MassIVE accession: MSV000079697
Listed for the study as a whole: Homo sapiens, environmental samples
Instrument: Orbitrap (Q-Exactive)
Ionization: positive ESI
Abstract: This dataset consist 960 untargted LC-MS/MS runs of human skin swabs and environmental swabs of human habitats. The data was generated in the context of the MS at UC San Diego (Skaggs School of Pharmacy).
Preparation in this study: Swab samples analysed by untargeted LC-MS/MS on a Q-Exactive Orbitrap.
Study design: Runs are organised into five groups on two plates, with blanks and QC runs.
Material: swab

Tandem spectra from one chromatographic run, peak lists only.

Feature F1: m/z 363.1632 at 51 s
strong (>30%): 167.0702 363.1622
medium (5-30%): 102.0926 151.0403 168.0734 303.0850
weak (<5%): 85.0294 181.0511

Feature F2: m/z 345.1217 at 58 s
strong (>30%): 203.0226 221.0330 327.1113 345.1214
medium (5-30%): 185.0119 204.0258 217.0745 328.1147
weak (<5%): 125.0961 141.0222 159.0329 175.0048 199.0639 222.0348 223.0447 238.0284 241.0522 285.0413 302.0447

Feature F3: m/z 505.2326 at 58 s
strong (>30%): 203.0226 221.0330 327.1118 345.1219
medium (5-30%): 185.0119 346.1252
weak (<5%): 125.0975 199.0655 204.0295 215.0389 217.0768 328.1200 345.0822

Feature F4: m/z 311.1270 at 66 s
strong (>30%): 216.0542
medium (5-30%): 84.9602 114.0916 149.0233 188.0594 198.0436 217.0576 234.0648
weak (<5%): 85.0297 97.0299 102.9719 206.0730 311.1244

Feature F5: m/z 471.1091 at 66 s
strong (>30%): 140.0684 471.1099
medium (5-30%): 85.0298 86.0974 245.0726 317.0887 339.0732
weak (<5%): 97.0294 213.1142 215.0618 217.0774 255.7832 348.8827 352.2366

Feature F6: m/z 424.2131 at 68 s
strong (>30%): 216.0542 311.1278
medium (5-30%): 188.0732 198.0470 217.0604 234.0654 312.1366
weak (<5%): 84.9608 86.0974 139.0406 146.0611 215.0624 235.0713 261.9789 329.1408

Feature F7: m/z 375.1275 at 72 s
strong (>30%): 375.1258
medium (5-30%): 86.0977 137.0613 217.0833 258.1355 276.1493 299.0946 313.1239 329.1017
weak (<5%): 84.0454 85.0662 86.0617 102.0565 110.0732 123.0455 132.1033 137.0519 141.0931 149.0603 181.0633 186.0778 244.1213 283.0989 309.1500 311.0952 315.1087 316.0929 331.0200 355.9579 359.1285

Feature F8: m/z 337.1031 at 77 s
strong (>30%): 95.0498 97.0293 99.0452 109.0663 120.0817 179.1087 182.0828 183.9309 206.0953 259.8118 315.0077

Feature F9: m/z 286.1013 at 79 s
strong (>30%): 87.0446 225.0845 286.1009
medium (5-30%): 86.0976 131.0702 182.0815 203.0613 219.1227 237.1363 241.0737 259.0886
weak (<5%): 83.0504 84.0456 86.0612 89.0606 95.0503 95.0867 99.0456 99.0811 104.1083 109.0659 111.0457 111.0815 114.0923 125.0611 133.0661 167.0719 171.0341 181.0878 182.1560 185.0503 211.0984 226.0896 233.0841 238.1400 269.0736

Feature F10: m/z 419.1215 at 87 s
strong (>30%): 247.0487
medium (5-30%): 185.0124 203.0224 221.0330 229.0381 247.0254 248.0526 265.0593
weak (<5%): 119.0031 159.0353

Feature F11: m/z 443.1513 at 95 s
strong (>30%): 443.1518
medium (5-30%): 86.0976 102.0928 173.0213 184.0763 206.0583 243.0543 247.1365 257.0735 261.0648 265.1432 425.1495
weak (<5%): 84.0457 85.0294 95.0503 116.0718 123.0452 123.0820 135.0817 139.0401 165.0931 175.0767 181.0508 183.1027 185.0433 199.0672 201.0393 203.1082 212.0397 217.0781 229.1247 259.0838 321.1078 413.1457 426.1564 427.1662

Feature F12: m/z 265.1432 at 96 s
strong (>30%): 95.0496 105.0702 109.0651 111.0443 119.0857 121.0650 135.0804 145.1012 147.0804 159.0804 159.1167 161.0961 165.0909 173.0961 175.0753 175.1115 187.1117 201.1274 203.1066 211.1116 217.1222 229.1222 247.1328
medium (5-30%): 93.0703 95.0860 99.0445 113.0600 123.0806 131.0856 149.0961 157.1010 173.1324 189.0910 189.1272 193.0858 199.1115

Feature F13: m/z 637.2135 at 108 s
strong (>30%): 123.0443 139.0390 291.0858
medium (5-30%): 140.0423 147.0439 165.0545 185.0808 207.0678 292.0904
weak (<5%): 124.0490 151.0407 273.0791 397.1526

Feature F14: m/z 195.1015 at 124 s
strong (>30%): 93.0704 95.0496 95.0859 99.0445 107.0495 107.0858 109.0651 109.1016 119.0857 123.0806 125.0598 131.0856 133.1011 135.0442 135.0804 137.0598 137.0961 147.0439 149.0961 151.0390 151.0756 153.0909 177.0910 179.0701 179.1067 195.1036
medium (5-30%): 81.0705 89.0603 91.0546 105.0702 121.0649 121.1014 151.1116 159.0803 163.0753 167.0704

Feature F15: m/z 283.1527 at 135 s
strong (>30%): 283.1517
medium (5-30%): 95.0496 99.0445 109.0651 123.0807 125.0599 145.1013 187.1116 189.0911 205.1221 225.1107 229.1221 231.1015 247.1326 265.1422
weak (<5%): 85.0654 93.0703 95.0859 97.0653 107.0859 119.0857 125.0963 127.0755 127.1120 135.0804 137.0962 139.0751 147.0804 149.0960 153.0909 159.1169 161.0959 165.0909 201.1274 207.1015 266.1461

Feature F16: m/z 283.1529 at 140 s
strong (>30%): 95.0496 99.0445 283.1512
medium (5-30%): 81.0705 93.0704 95.0860 97.0652 101.0601 107.0859 109.0651 111.0807 119.0858 123.0441 123.0806 125.0600 125.0962 135.0806 137.0963 139.0754 147.0804 153.0910 159.1169 161.0960 163.1118 165.0909 179.1065 183.1018 187.1118 189.0907 205.1220 207.1016 225.1110 229.1224 247.1327 265.1422 266.1458

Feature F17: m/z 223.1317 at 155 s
strong (>30%): 99.0445 223.1305
medium (5-30%): 81.0705 93.0704 95.0495 95.0860 97.0652 105.0702 107.0859 109.0651 111.0806 119.0857 121.0650 121.1013 123.0806 125.0962 133.1012 135.0805 137.0598 137.0961 145.1010 147.0804 147.1168 149.0961 161.0959 161.1323 163.1117 165.0911 165.1275 167.1066 179.1069 189.0910 189.1272 205.1219 207.1019 207.1378

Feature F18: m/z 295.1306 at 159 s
strong (>30%): 133.0669 151.0414 163.0781 211.0794 237.0955
medium (5-30%): 81.0714 93.0715 95.0508 95.0872 99.0457 103.0559 105.0717 107.0509 107.0873 109.0666 111.0823 121.0667 123.0824 125.0617 125.0981 131.0512 135.0826 137.0618 145.0671 151.0779 153.0936 164.0815 167.1096 181.0527 199.0790 209.1212 235.0799 249.0910 253.0911 263.1118 277.1281

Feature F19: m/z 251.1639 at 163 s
strong (>30%): 85.0653 93.0703 99.0444 109.0651 111.0807 123.0806 125.0962 133.1012 135.0804 151.1116 169.1222 175.1116 233.1534 251.1676
medium (5-30%): 81.0704 95.0496 95.0859 99.0809 105.0703 107.0858 109.1016 113.0599 119.0857 121.0650 121.1013 125.0598 145.1011 147.1168 149.0960 157.1012 173.1324 191.1427 193.0858 193.1221 207.1375 215.1430

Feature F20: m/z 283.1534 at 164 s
strong (>30%): 99.0444 283.1515
medium (5-30%): 81.0705 83.0497 85.0653 93.0704 95.0496 95.0860 97.0652 100.0477 101.0601 107.0858 109.0652 109.1014 111.0807 119.0857 121.1014 123.0805 125.0598 125.0960 135.0805 137.0961 139.0753 147.0803 149.0959 155.1065 161.0960 163.1115 165.0909 183.1015 205.1222 207.1015 223.1321 247.1330 253.0856 265.1427

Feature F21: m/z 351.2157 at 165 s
strong (>30%): 351.2201
medium (5-30%): 93.0704 95.0496 95.0859 97.0653 99.0445 101.0601 107.0859 109.0651 111.0806 119.0858 121.1015 123.0805 125.0598 125.0962 127.0753 133.1011 135.0804 137.0960 139.0752 149.0961 153.0910 165.0931 167.1064 183.1018 189.1271 195.1010 205.1220 209.1167 216.9198 236.1389 293.1786 315.2004 333.1714 333.2112 335.1858

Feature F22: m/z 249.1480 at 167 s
strong (>30%): 93.0703 99.0445 109.0650 123.0806 125.0963 133.1013 189.1273 191.1060 249.1505
medium (5-30%): 81.0705 85.0653 95.0495 95.0860 105.0702 107.0858 111.0808 119.0857 121.0650 127.0755 131.0857 135.0805 145.1010 147.1167 149.0960 151.1117 159.0804 161.0960 163.1119 169.1223 173.0960 175.1118 187.0756 189.0909 231.1016 231.1373 233.1532

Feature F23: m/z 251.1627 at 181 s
strong (>30%): 251.1658
medium (5-30%): 81.0705 85.0654 93.0704 95.0496 95.0861 98.9847 99.0445 105.0703 107.0860 109.0652 109.1016 111.0809 119.0858 121.0651 121.1013 123.0807 125.0599 125.0962 131.0855 133.1013 135.0805 137.0963 145.1012 147.1169 149.0961 157.1013 173.1328 175.1117 189.1277 193.1224 217.1225 229.0746 233.1539 235.1326 247.0854

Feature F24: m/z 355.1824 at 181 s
strong (>30%): 193.0609
medium (5-30%): 175.0502 194.0642 211.0713 254.2114
weak (<5%): 121.0762 149.0708 176.0538 212.0744

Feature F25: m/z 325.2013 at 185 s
strong (>30%): 81.0705 93.0704 95.0496 95.0860 99.0445 107.0859 109.0652 123.0807 125.0963 127.0755 135.0805 137.0598 153.0910 163.1118 205.1222 223.1326 289.1842 307.1891 325.2041
medium (5-30%): 83.0498 85.0654 97.0653 99.0809 105.0703 109.1015 111.0808 119.0857 121.0650 121.1014 137.0961 145.1012 149.0964 161.0961 163.0754 165.0910 183.1016

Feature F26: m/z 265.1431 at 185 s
strong (>30%): 95.0496 99.0445 109.0651 123.0806 247.1333 249.1481 265.1418
medium (5-30%): 81.0705 93.0703 95.0860 97.0653 101.0601 105.0702 107.0860 111.0807 119.0857 121.0651 121.1013 125.0962 135.0805 137.0962 145.1013 149.0960 151.0758 161.0961 163.1119 167.1067 187.1120 189.0920 191.1062 205.1223 207.1015 209.1173 231.1380 233.1149 249.1118

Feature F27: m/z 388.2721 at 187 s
strong (>30%): 81.0704 85.0654 93.0703 95.0496 97.0654 99.0444 107.0858 109.0652 111.0445 111.0807 114.0916 121.1013 123.0807 125.0963 127.0756 135.0805 141.0910 143.1065 149.0963 153.0911 155.0703 163.1117 165.0909 167.1067 173.0831 181.1222 183.1017 205.1220 223.1330 227.1279 227.1675 289.1798 291.1953 307.1899 309.2057 325.2007

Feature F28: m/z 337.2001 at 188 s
strong (>30%): 337.1980
medium (5-30%): 95.0496 95.0859 99.0445 109.0652 111.0807 123.0806 125.0962 135.0805 153.0909 215.1272
weak (<5%): 81.0704 83.0497 85.0654 93.0705 97.0651 101.0603 105.0704 107.0859 119.0858 121.1015 125.0601 127.0757 133.1011 137.0602 137.0961 145.1014 147.1170 149.0978 151.0755 161.0958 163.1118 165.0912 191.1067 319.1946 321.1742

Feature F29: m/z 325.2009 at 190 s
strong (>30%): 81.0705 93.0704 95.0496 95.0860 97.0652 99.0445 99.0810 107.0859 109.0651 109.1015 119.0858 121.0650 123.0806 125.0963 135.0805 137.0598 137.0959 149.0961 153.0909 163.0752 163.1117 165.0912 181.0496 205.1020 207.0997 251.1614 289.1842 307.1948 325.2038
medium (5-30%): 83.0497 121.1013 127.1118 145.1011 151.0755 161.0959 205.1251

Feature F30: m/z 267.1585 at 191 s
strong (>30%): 81.0705 93.0704 99.0445 107.0858 109.0651 121.1013 123.0806 183.1016 209.1168 233.1533 249.1481 267.1574
medium (5-30%): 85.0654 95.0497 95.0859 97.0652 105.0702 119.0856 123.1169 125.0598 127.0754 127.1118 133.1013 135.0806 137.0962 145.1012 149.0961 151.0752 152.0833 163.1117 165.0909 167.1068 189.1271 191.1067 231.1378 251.1643

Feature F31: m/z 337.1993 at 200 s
strong (>30%): 337.1982
medium (5-30%): 99.0445 107.0494 107.0859 109.0651 123.0807 153.0931
weak (<5%): 81.0705 83.0497 85.0653 93.0704 95.0506 95.0870 97.0654 101.0602 105.0703 109.1014 111.0808 119.0858 121.0666 121.1029 125.0978 127.1135 133.1013 135.0805 137.0598 137.0962 141.0929 147.1169 149.0603 149.0962 151.0753 161.0984 165.0932 167.1066 279.1618

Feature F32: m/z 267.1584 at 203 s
strong (>30%): 81.0705 85.0654 93.0704 95.0870 97.0663 99.0445 101.0602 107.0859 109.0651 111.0821 119.0872 121.1014 123.0806 125.0962 135.0807 145.1031 147.1169 149.0982 163.1117 167.1090 191.1096 205.1255 207.1413 209.1205 231.1377 249.1485 267.1621
medium (5-30%): 95.0496 105.0714 109.1014 127.0754 133.1030 151.1120 171.1170 173.0964 189.1275

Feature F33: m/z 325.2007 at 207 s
strong (>30%): 81.0705 83.0497 86.0970 91.0547 93.0703 95.0496 95.0860 97.0652 99.0445 105.0702 107.0858 109.0651 109.1014 111.0807 119.0857 121.1014 123.0806 125.0962 127.0755 127.1120 133.1011 135.0804 137.0598 137.0962 139.0753 149.0960 151.1118 153.0910 163.1115 165.0908 183.1017 267.1588 273.1524 289.1840 291.1634 309.1744

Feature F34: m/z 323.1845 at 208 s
strong (>30%): 95.0859 99.0445 109.0652 123.0806 135.0805 323.1825
medium (5-30%): 81.0705 83.0497 85.0653 86.0969 91.0547 93.0703 95.0496 97.0652 99.0810 105.0702 107.0859 109.1014 111.0806 119.0858 121.0650 121.1015 125.0962 127.1119 133.1014 137.0961 149.0961 153.0909 155.1069 161.0959 165.0912 179.1066 287.1686 289.1841 305.1789 307.1953

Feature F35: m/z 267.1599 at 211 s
strong (>30%): 81.0704 85.0653 93.0703 95.0495 95.0860 97.0653 99.0445 99.0809 101.0601 105.0702 107.0858 109.0651 109.1015 111.0807 119.0858 121.1014 123.0806 125.0962 127.0756 131.0857 133.1013 135.0806 145.1011 147.1170 149.0961 163.1117 167.1067 177.0658 181.1223 189.1271 191.1068 209.1172 231.1380 233.1535 249.1482 267.1617

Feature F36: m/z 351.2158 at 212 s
strong (>30%): 351.2142
medium (5-30%): 93.0703 95.0860 99.0445 99.0808 107.0858 109.0650 111.0808 119.0856 121.1015 123.0805 125.0598 125.0962 127.0755 147.1169 149.0961 153.0909 165.0908 167.1067 183.1016 195.1014 209.1168 251.1253 293.1742 315.1951 333.2050
weak (<5%): 81.0705 95.0496 105.0703 109.1014 133.1014 135.0804 145.1012 163.1115 189.1272 294.1776

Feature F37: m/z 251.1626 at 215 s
strong (>30%): 251.1619
medium (5-30%): 85.0653 93.0704 95.0860 99.0445 105.0702 107.0858 109.0651 123.0806 125.0962 133.1012 151.1117 169.1222 175.1117 233.1532
weak (<5%): 81.0705 91.0547 95.0497 99.0808 109.1015 111.0807 113.0600 119.0857 123.1170 131.0855 134.1045 135.0805 145.1013 147.1168 149.0961 157.1011 165.1275 173.1325 191.1429 193.1221 215.1430

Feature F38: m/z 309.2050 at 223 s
strong (>30%): 99.0445 109.0651 123.0807 127.1119 205.1222 223.1326 291.1947 309.2087
medium (5-30%): 81.0705 83.0497 85.0654 93.0703 95.0496 95.0860 99.0808 105.0702 107.0859 109.1015 119.0857 121.1013 125.0961 133.1011 135.0805 137.0959 145.1011 149.0961 151.1116 153.0909 155.1066 163.1118 187.1116 193.1223 206.1256 224.1365 273.1849 292.2031

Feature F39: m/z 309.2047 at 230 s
strong (>30%): 81.0704 85.0654 93.0703 95.0495 95.0860 97.0652 99.0445 99.0809 105.0702 107.0859 109.0651 109.1015 119.0857 121.1013 123.0807 125.0962 127.0756 127.1118 133.1011 135.0804 137.0961 145.1011 147.1168 149.0960 151.1118 155.1065 163.1118 165.1274 167.1066 193.1586 205.1223 273.1846 275.2045 291.1950 293.2154 309.2089

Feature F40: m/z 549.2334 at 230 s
strong (>30%): 549.2372
medium (5-30%): 184.0733 277.0793 335.1827 477.1849
weak (<5%): 81.0705 83.0498 93.0711 95.0497 95.0862 97.0653 99.0445 107.0858 109.0652 111.0441 111.0806 123.0804 125.0962 135.0805 137.0596 141.0917 149.0978 155.0722 163.0771 165.0896 167.0702 173.0829 207.0999 245.1380 249.1456 251.1251 309.1660 331.1253 435.2435 493.2787 533.3184
